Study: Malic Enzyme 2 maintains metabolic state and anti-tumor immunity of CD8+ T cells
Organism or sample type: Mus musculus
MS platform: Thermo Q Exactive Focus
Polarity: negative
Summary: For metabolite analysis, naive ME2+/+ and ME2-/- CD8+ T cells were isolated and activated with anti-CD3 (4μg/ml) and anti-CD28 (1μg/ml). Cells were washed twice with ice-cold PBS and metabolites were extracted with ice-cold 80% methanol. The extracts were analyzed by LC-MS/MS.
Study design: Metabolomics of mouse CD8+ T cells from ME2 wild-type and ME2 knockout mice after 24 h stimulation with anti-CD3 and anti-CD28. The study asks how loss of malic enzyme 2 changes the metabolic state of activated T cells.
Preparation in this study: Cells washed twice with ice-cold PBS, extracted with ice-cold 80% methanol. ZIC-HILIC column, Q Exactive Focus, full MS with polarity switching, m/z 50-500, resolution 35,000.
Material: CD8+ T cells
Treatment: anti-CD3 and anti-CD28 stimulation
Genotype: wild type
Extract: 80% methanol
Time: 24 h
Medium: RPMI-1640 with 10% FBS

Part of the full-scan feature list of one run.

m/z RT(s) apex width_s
586.665 445 2.8e5 32
252.974 445 2.5e5 208
125.900 446 4.9e5 35
127.944 446 2.8e5 201
749.669 446 2.3e5 12
555.323 446 2.1e5 39
464.322 446 2.0e5 19
127.898 446 1.9e5 27
597.976 446 1.4e5 9
123.902 447 1.1e6 34
498.992 447 9.8e5 169
838.507 447 8.7e5 112
331.480 447 7.4e5 203
605.664 447 3.9e5 50
125.899 447 3.4e5 36
585.999 447 2.2e5 83
865.008 447 1.9e5 28
927.678 447 1.9e5 80
784.505 447 1.7e5 8
114.936 448 2.2e6 30
89.970 448 1.9e6 225
464.987 448 9.7e5 203
116.935 448 9.2e5 36
134.865 448 4.1e5 88
597.496 448 2.7e5 116
695.003 448 2.2e5 42
275.481 448 2.1e5 46
928.343 448 1.4e5 24
491.489 449 5.4e5 183
458.996 449 1.5e5 185
691.340 449 1.4e5 25
835.013 450 4.5e5 50
570.994 450 2.9e5 90
698.663 450 2.8e5 29
595.499 450 2.4e5 124
699.328 450 1.5e5 20
106.041 451 9.1e5 14
498.326 451 8.9e5 157
981.347 451 2.5e5 34
917.513 451 1.5e5 8
391.653 451 1.5e5 28
697.332 452 5.0e5 154
658.667 452 2.7e5 86
747.672 452 2.4e5 123
905.760 452 2.0e5 26
840.745 452 1.5e5 21
136.863 453 2.4e5 27
658.002 453 2.3e5 96
768.989 453 1.4e5 10
879.004 453 1.3e5 28
888.016 453 1.3e5 10
481.990 454 3.5e5 129
513.997 454 3.4e5 163
769.334 454 2.4e5 48
697.651 454 2.2e5 23
197.974 455 2.3e6 225
553.992 455 3.9e5 140
876.762 455 3.6e5 33
834.680 455 3.5e5 83
622.999 455 2.3e5 13
728.007 455 2.3e5 34
326.488 455 2.0e5 161
836.344 455 1.7e5 25
917.014 455 1.5e5 15
386.481 455 1.4e5 112
661.995 455 1.3e5 10
836.011 456 1.1e6 172
299.986 456 5.4e5 215
735.523 456 2.8e5 8
622.000 456 2.7e5 129
330.963 456 2.1e5 98
733.998 456 1.6e5 14
433.493 456 1.4e5 86
737.539 456 1.4e5 7
492.488 456 3.8e5 81
134.866 456 3.0e5 58
839.248 456 2.6e5 26
804.004 456 2.6e5 49
501.309 456 1.9e5 78
875.264 456 1.8e5 15
783.506 456 1.5e5 20
461.992 457 7.2e5 173
488.494 457 5.5e5 198
126.905 457 5.1e5 6
445.323 457 4.0e5 25
482.655 457 3.1e5 49
463.656 457 2.8e5 46
518.989 457 2.7e5 67
641.000 457 2.6e5 75
425.658 457 2.5e5 98
840.247 457 2.5e5 77
733.333 457 2.2e5 34
851.758 457 2.1e5 56
694.337 457 1.8e5 62
518.311 457 1.7e5 7
924.349 457 1.4e5 13
876.511 457 1.3e5 9
132.868 458 8.2e5 88
785.005 458 7.6e5 175
125.947 458 7.1e5 232
801.341 458 3.4e5 9
499.657 459 8.1e5 179
250.977 459 7.1e5 222
553.326 459 5.1e5 157
926.347 459 2.1e5 23
599.974 459 1.6e5 54
567.999 459 1.5e5 103
625.329 459 1.4e5 36
978.019 459 1.4e5 19
248.980 460 1.0e6 221
407.990 460 6.5e5 207
199.971 460 5.5e5 210
747.007 460 2.5e5 15
838.329 460 1.7e5 22
390.988 460 1.6e5 7
870.015 460 1.5e5 13
413.981 460 1.5e5 15
880.257 460 1.4e5 14
158.911 460 1.4e5 31
590.659 460 1.4e5 5
729.005 460 1.3e5 19
837.755 461 2.5e5 71
849.261 461 2.0e5 21
519.322 461 2.0e5 36
838.341 461 1.8e5 35
696.335 461 1.8e5 45
925.681 462 1.7e5 10
487.495 463 3.8e5 87
803.338 463 3.2e5 6
519.988 463 2.9e5 124
894.007 463 1.6e5 36
144.970 464 1.6e6 225
625.995 464 2.3e5 121
679.664 464 2.1e5 22
499.312 464 1.8e5 5
533.661 464 1.6e5 8
486.496 464 1.6e5 34
888.515 464 1.6e5 24
840.324 464 1.5e5 21
643.662 464 1.5e5 24
333.477 464 1.5e5 119
438.486 466 3.6e5 154
863.511 466 2.1e5 11
661.330 466 2.0e5 13
784.505 466 1.4e5 10
460.993 467 7.1e5 210
358.463 467 2.2e5 121
883.536 467 1.9e5 6
839.658 467 1.9e5 19
409.987 468 1.1e6 195
697.997 468 4.0e5 57
146.967 469 2.3e5 160
903.264 469 1.7e5 6
857.520 470 2.3e5 4
750.335 470 1.9e5 14
888.016 470 1.6e5 11
534.327 470 1.6e5 19
698.982 470 1.5e5 4
733.998 470 1.4e5 15
464.315 471 6.3e5 5
305.977 471 4.2e5 213
514.308 471 2.4e5 4
380.490 471 2.4e5 130
584.350 473 6.0e5 4
496.995 473 4.6e5 169
606.332 473 3.7e5 5
624.996 473 1.8e5 97
500.280 473 1.8e5 4
836.758 473 1.6e5 8
597.977 473 1.6e5 14
501.975 473 1.5e5 35
436.284 474 1.0e6 5
578.303 474 6.0e5 5
582.335 474 5.3e5 4
580.319 474 4.3e5 4
528.311 474 2.5e5 4
493.486 474 2.2e5 6
490.971 474 1.6e5 141
192.067 474 1.4e5 21
506.326 475 2.1e6 4
580.363 475 9.6e5 4
568.364 475 5.5e5 5
466.467 475 2.9e5 35
494.326 475 2.5e5 4
360.460 475 1.9e5 58
530.326 475 1.7e5 5
359.979 475 1.7e5 102
599.974 475 1.4e5 19
925.681 475 1.3e5 9
544.319 475 5.8e5 5
554.303 475 5.6e5 5
504.311 475 4.1e5 4
544.355 475 3.1e5 4
308.936 475 1.6e5 88
698.316 475 1.5e5 40
540.332 476 1.0e6 5
542.340 476 5.3e5 5
588.262 476 3.9e5 4
590.259 476 2.2e5 4
492.347 476 2.1e5 4
